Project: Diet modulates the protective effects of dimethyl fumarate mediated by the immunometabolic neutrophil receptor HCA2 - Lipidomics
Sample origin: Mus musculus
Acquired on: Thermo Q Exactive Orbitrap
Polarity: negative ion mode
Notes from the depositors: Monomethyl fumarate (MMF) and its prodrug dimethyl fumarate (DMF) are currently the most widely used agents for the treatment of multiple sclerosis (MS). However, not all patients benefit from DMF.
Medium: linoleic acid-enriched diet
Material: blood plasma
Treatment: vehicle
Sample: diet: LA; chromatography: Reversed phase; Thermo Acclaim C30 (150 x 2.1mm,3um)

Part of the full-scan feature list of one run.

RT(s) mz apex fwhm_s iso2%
385 817.503 1.3e5 18 -
385 782.500 1.3e5 13 -
385 619.423 1.3e5 13 -
385 983.435 1.1e5 15 -
385 1424.753 1.1e5 10 -
385 803.518 1.0e5 10 -
385 871.505 7.5e4 10 -
385 463.416 4.6e4 23 -
385 670.902 4.4e4 50 -
385 827.414 4.3e4 15 -
385 429.151 3.3e4 47 -
388 796.515 2.9e5 15 -
388 616.462 2.6e5 21 -
388 675.509 2.4e5 13 -
388 897.476 2.2e5 10 -
388 925.522 2.1e5 15 -
388 1033.452 1.2e5 10 -
388 965.464 8.4e4 18 -
388 1101.438 7.6e4 10 -
388 1492.737 5.6e4 10 -
388 947.504 5.5e4 15 -
388 538.404 5.3e4 13 -
390 1388.791 3.1e5 10 -
390 766.525 2.7e5 31 -
390 642.440 1.5e5 10 -
390 854.499 1.2e5 21 -
390 1269.734 7.7e4 13 -
390 1036.664 6.7e4 8 -
390 734.500 6.3e4 13 -
390 534.926 5.1e4 50 -
390 778.415 5.1e4 13 -
390 710.427 4.6e4 13 -
390 758.500 4.6e4 18 -
390 680.488 3.7e4 13 -
393 857.519 2.4e5 16 16
393 665.441 1.6e5 13 -
393 1081.665 8.5e4 10 -
393 724.874 7.3e4 38 -
393 845.576 7.1e4 13 -
393 738.890 4.6e4 35 -
